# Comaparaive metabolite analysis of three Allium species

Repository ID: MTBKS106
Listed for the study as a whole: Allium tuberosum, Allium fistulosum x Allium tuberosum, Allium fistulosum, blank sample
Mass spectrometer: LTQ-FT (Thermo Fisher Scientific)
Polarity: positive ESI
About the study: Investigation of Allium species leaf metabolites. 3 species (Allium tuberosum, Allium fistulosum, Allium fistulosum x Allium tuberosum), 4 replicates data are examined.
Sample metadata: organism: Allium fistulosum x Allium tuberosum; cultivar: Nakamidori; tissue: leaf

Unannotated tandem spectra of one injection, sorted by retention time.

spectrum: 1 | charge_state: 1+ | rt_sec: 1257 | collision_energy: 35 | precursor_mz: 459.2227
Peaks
133.119:5
155.065:4
175.200:13
193.195:52
211.197:100
212.921:5
231.033:25
249.151:6
279.116:6
288.240:6
297.064:6
306.194:13
405.302:6
413.042:20
415.220:8
417.903:6
423.272:14
435.376:5
440.499:9
441.162:25
442.940:4
449.865:5

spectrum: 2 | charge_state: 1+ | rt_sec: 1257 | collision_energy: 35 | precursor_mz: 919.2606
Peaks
381.201:23
447.210:20
528.433:16
532.899:36
550.912:16
556.942:22
577.186:29
626.470:19
667.090:25
756.288:37
813.552:56
825.384:18
847.830:24
860.128:28
861.053:33
886.888:33
888.519:35
889.292:18
894.055:32
894.764:100
900.488:55
901.179:37

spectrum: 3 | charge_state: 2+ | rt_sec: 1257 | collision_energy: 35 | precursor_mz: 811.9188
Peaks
666.250:15
667.044:5
680.277:52
681.022:20
722.835:14
723.658:6
736.799:100
737.525:44
788.572:25
793.358:6
794.035:9
802.208:10
1065.597:6
1066.530:8
1164.482:9
1165.509:23
1166.560:8
1222.581:9

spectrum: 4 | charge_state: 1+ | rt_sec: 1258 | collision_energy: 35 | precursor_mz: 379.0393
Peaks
309.981:32
311.056:100

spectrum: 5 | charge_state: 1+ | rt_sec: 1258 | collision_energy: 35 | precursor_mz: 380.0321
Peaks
251.084:6
311.922:100

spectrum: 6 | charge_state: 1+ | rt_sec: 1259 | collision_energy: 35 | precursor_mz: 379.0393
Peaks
310.132:39
311.021:100

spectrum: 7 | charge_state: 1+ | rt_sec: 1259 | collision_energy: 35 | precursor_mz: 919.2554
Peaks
287.184:21
343.136:13
488.990:15
576.752:100
588.938:16
594.227:21
613.031:33
618.325:16
686.844:22
697.281:22
756.321:20
757.354:30
784.975:32
787.814:16
795.734:51
810.713:55
820.130:47
845.069:19
871.411:16
883.455:30
896.534:25
900.700:34

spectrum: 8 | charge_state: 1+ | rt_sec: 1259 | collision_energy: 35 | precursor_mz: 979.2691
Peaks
417.458:29
443.909:27
491.132:26
591.479:31
595.269:26
637.039:37
655.096:19
671.541:30
700.928:22
756.255:28
757.497:23
803.267:23
816.060:24
817.141:37
877.044:29
903.053:24
926.222:33
942.862:58
947.433:26
949.417:22
960.477:100
961.375:43

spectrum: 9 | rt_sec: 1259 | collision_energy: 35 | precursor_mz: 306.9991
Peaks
199.858:10
223.053:9
233.075:9
240.854:15
243.236:13
246.725:35
248.910:38
250.011:9
251.052:14
260.086:14
261.231:19
263.087:44
264.040:13
265.990:100
274.236:17
276.874:20
278.722:66
280.029:15
288.113:42
289.178:83
291.080:19
292.129:37

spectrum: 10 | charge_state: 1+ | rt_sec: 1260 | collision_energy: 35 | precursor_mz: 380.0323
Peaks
251.081:6
311.888:100

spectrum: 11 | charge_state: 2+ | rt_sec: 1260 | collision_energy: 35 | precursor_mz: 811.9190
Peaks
666.560:13
680.242:45
681.041:18
723.027:14
728.522:5
736.785:100
737.528:41
788.360:15
789.046:8
793.764:8
794.606:4
802.236:11
1066.466:6
1164.520:8
1165.588:16
1166.600:5
1222.615:9

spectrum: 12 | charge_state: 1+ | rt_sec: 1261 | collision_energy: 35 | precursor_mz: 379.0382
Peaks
310.116:43
311.008:100

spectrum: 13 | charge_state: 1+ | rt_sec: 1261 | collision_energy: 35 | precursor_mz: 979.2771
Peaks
440.206:23
522.205:25
559.820:47
629.710:42
670.342:37
673.033:37
720.183:22
721.846:26
730.755:26
738.647:26
773.378:23
817.294:100
837.838:31
838.667:32
854.883:35
872.172:30
885.339:33
904.562:58
935.946:60
945.390:25
950.250:46
960.951:93

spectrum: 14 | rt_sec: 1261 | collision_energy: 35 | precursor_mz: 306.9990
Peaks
130.138:4
224.142:4
261.245:6
263.010:6
265.324:6
265.948:100
288.863:14

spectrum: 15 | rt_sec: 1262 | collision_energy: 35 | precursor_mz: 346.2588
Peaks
328.281:100

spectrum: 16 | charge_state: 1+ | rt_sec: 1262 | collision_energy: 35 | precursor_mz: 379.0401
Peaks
309.997:35
311.010:100

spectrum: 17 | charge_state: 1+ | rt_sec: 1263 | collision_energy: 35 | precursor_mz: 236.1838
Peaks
151.167:5
166.123:100
221.119:4

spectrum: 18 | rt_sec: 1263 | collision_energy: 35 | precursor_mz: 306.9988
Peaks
224.168:8
260.937:6
265.922:100
289.123:7

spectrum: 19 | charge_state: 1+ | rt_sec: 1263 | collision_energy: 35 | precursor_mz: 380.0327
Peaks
251.029:6
311.929:100

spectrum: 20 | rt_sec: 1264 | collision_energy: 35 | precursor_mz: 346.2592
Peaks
328.263:100

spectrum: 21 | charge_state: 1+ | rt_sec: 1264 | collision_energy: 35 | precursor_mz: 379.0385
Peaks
310.016:33
311.080:100

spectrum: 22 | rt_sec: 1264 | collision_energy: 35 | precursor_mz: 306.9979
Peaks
130.092:33
215.149:34
216.097:16
223.019:16
233.173:24
244.015:12
247.148:17
249.047:13
253.046:14
260.945:53
262.026:11
263.028:11
266.008:100
272.000:11
275.030:10
275.727:17
278.912:79
280.244:26
283.816:21
289.284:75
291.151:34
292.061:14

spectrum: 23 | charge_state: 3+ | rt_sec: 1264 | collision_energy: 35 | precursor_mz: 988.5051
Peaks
496.407:11
554.432:16
610.949:7
624.529:13
732.005:15
751.001:7
809.974:10
824.453:11
928.497:68
930.521:6
935.486:5
1061.772:9
1069.956:16
1101.305:6
1105.487:12
1107.431:32
1170.150:7
1234.360:6
1344.593:23
1395.827:100
1500.618:17
1855.682:24

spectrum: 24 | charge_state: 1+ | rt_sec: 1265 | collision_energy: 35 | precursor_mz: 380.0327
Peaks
251.160:6
311.155:21
311.952:100

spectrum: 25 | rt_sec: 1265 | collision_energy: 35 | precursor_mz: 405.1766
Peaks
243.168:100
290.934:6

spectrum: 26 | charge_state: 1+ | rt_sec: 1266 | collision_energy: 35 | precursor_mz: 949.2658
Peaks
431.124:18
475.263:21
485.231:19
489.312:30
557.949:29
611.216:27
618.303:25
624.777:39
671.581:24
700.258:18
723.714:41
743.400:21
753.342:23
786.690:100
787.361:22
801.913:22
826.246:21
867.836:29
905.489:24
914.578:40
917.906:32
931.256:18

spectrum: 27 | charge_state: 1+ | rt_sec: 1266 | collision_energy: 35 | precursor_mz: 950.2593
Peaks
281.291:29
415.310:17
497.108:20
501.411:36
535.106:19
578.993:19
626.351:35
655.841:23
661.051:37
706.594:62
743.803:22
760.250:18
762.667:20
787.816:100
795.701:40
856.480:54
859.232:63
875.423:29
886.609:86
907.703:42
920.564:30
932.169:55

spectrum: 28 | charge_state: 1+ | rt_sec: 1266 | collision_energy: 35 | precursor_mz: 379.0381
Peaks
310.015:31
310.987:100

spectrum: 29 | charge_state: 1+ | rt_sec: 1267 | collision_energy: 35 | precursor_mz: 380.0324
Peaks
251.102:6
311.915:100

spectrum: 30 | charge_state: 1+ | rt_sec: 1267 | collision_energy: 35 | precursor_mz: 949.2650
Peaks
282.255:12
389.066:12
462.898:11
487.846:17
489.266:15
500.829:12
597.022:18
621.761:14
643.157:17
651.891:12
654.709:11
661.310:18
778.455:23
786.217:27
787.296:38
795.146:22
828.402:20
884.810:12
908.816:19
913.102:100
930.752:43
931.476:14

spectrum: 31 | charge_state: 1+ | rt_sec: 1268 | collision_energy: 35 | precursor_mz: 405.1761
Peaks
225.154:5
243.118:100

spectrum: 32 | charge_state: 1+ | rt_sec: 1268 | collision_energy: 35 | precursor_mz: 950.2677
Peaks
508.031:27
523.828:28
626.230:75
708.264:65
712.538:100
758.058:27
772.057:41
788.110:78
798.002:76
817.930:71
864.048:42
876.443:30
879.145:66
881.144:49
882.162:64
883.318:41
905.819:54
917.542:31
929.093:97
931.133:31
932.068:45
932.714:67

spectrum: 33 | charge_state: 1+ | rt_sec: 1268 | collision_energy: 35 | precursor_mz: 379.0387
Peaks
309.959:34
310.950:100

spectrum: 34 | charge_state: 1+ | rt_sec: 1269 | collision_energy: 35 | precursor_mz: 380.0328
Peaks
251.044:6
311.915:100

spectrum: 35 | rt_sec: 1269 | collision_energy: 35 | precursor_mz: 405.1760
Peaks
225.215:5
243.156:100

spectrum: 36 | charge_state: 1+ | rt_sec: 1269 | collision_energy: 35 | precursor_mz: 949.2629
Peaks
316.958:24
351.919:17
401.346:20
460.229:25
485.462:17
501.244:57
545.048:54
571.199:48
600.146:28
601.220:37
711.535:23
742.504:18
766.684:20
787.020:98
836.613:18
849.529:21
853.939:100
863.425:27
901.026:66
930.103:85
931.223:62
933.266:19

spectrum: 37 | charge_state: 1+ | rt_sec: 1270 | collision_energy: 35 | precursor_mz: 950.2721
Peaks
288.310:34
621.533:23
630.240:29
675.943:41
751.944:34
760.958:35
770.002:25
777.520:28
783.140:39
787.451:100
860.242:25
868.072:39
869.080:66
890.191:70
893.048:34
895.653:36
917.321:24
924.782:33
925.644:34
928.877:58
930.440:39
932.187:38

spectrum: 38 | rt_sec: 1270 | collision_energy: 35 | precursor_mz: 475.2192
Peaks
191.227:14
195.177:5
209.017:20
227.140:23
288.126:9
313.073:7
344.296:4
349.107:5
368.887:4
370.892:8
372.993:7
389.188:24
402.952:5
414.344:4
429.021:100
431.138:35
457.258:36
458.122:8
458.854:4
459.654:4
465.975:7

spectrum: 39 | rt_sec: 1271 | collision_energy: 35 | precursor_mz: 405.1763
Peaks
243.233:100
291.092:13
302.968:5
331.134:6
345.121:10
361.104:5
373.297:4
377.028:6
387.137:11
396.172:5

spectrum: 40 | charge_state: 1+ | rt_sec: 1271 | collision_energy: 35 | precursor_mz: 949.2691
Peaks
291.262:16
380.191:18
509.339:18
513.446:35
719.154:20
733.407:16
785.553:48
786.596:100
787.213:25
802.915:23
810.887:18
820.190:22
858.724:34
864.935:22
901.047:17
905.439:31
910.303:19
912.521:24
913.496:39
917.627:17
918.409:21
930.851:78

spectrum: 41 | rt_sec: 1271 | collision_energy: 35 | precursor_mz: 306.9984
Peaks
265.905:100
289.179:9

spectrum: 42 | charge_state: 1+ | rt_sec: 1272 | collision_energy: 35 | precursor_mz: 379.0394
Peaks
309.972:33
310.952:100

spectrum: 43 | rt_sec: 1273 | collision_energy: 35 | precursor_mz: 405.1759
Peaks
243.198:100
277.071:4
290.997:27
307.231:4
330.955:15
344.937:10
348.739:9
352.725:4
361.102:6
375.229:12
377.896:4
382.385:5
387.210:16
388.888:7
390.042:8
391.343:5
396.068:7

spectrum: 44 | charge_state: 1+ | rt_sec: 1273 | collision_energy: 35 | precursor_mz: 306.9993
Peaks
232.202:18
234.992:21
242.265:18
243.078:19
244.059:35
247.052:38
251.060:28
260.243:34
262.904:76
265.136:18
265.996:62
271.230:23
275.896:24
277.137:31
279.050:57
279.968:24
284.031:17
288.127:61
289.069:100
290.284:18
292.220:29
296.994:50

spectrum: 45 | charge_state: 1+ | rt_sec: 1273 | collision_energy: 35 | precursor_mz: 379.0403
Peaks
309.956:31
310.978:100

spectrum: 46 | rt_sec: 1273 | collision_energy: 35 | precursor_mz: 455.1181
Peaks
270.145:7
283.068:4
288.219:9
332.150:6
410.240:100

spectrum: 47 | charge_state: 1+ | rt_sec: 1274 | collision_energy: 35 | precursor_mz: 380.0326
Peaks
251.047:5
311.973:100

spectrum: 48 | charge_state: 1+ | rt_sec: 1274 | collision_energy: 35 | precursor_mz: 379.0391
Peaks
309.989:37
310.966:100

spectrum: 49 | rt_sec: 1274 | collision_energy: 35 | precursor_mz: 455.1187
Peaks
288.155:8
301.037:4
332.178:9
410.221:100
436.140:5
436.930:4

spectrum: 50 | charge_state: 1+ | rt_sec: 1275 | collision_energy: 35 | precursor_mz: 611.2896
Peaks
195.119:12
196.157:7
236.144:6
237.297:4
365.291:6
366.244:12
368.225:5
369.297:9
397.263:42
398.231:92
399.313:15
436.239:7
437.192:14
448.230:38
449.218:100
450.226:15
578.298:31
579.279:5
593.206:5

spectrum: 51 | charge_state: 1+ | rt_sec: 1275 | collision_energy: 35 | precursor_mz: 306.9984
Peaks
135.992:15
207.936:14
213.043:12
216.199:13
223.112:14
231.220:22
232.984:16
241.290:13
243.727:13
246.975:31
250.968:34
260.003:31
261.147:51
263.116:100
266.086:88
274.100:10
278.935:90
279.927:56
288.182:85
289.022:65
290.680:24
292.057:28

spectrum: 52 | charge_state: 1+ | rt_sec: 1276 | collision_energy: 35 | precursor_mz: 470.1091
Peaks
219.195:10
251.090:8
340.874:10
348.163:100
380.088:30

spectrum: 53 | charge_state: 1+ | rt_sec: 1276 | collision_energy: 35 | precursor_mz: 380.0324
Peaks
251.156:6
311.861:100

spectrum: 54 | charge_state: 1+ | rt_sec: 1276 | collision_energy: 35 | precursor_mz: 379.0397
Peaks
310.002:34
310.986:100

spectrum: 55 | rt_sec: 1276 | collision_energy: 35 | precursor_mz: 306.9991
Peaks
130.019:19
173.210:21
191.163:31
217.015:16
221.070:22
223.119:17
232.809:18
244.037:12
246.840:24
251.225:14
260.137:28
261.120:21
262.977:100
265.142:24
266.099:80
277.087:18
278.967:48
280.025:17
288.094:43
289.130:90
292.147:14
298.153:10

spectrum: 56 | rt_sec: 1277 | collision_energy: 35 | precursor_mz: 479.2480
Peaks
177.116:16
195.044:26
213.146:16
229.145:14
295.185:11
317.199:17
347.124:15
380.034:10
397.427:10
398.152:17
403.834:12
407.473:13
413.352:9
432.898:15
437.995:66
443.010:16
451.409:10
455.371:34
461.081:100
462.364:19
464.243:9
469.744:24

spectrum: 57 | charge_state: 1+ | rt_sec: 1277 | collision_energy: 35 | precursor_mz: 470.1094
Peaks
219.088:8
340.907:5
348.068:100
380.054:13

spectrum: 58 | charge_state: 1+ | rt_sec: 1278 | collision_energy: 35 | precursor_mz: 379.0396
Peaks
309.988:35
311.000:100

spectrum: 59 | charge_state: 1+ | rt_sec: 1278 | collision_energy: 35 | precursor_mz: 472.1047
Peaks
219.070:9
253.155:4
342.973:11
348.073:100
349.300:18
350.175:48
380.105:11
381.281:5
382.177:15

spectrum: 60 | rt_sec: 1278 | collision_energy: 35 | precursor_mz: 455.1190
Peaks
270.237:7
282.761:5
288.261:14
323.095:14
332.183:5
408.919:4
410.140:100
436.462:11
437.140:12
439.845:16

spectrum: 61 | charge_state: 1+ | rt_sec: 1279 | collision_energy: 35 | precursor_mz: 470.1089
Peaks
219.088:8
348.100:100
380.151:9

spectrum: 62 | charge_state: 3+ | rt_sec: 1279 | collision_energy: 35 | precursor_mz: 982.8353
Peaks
496.440:7
546.393:21
624.415:6
723.856:7
801.896:10
824.442:22
919.576:12
923.431:5
928.524:100
1062.182:31
1091.547:36
1092.528:8
1097.678:6
1101.548:5
1162.061:5
1344.519:18
1387.853:77
1388.772:4
1500.665:18
1501.749:5
1855.889:26
1856.982:5

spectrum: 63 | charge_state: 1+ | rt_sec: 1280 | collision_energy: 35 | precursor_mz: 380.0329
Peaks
251.138:5
311.884:100
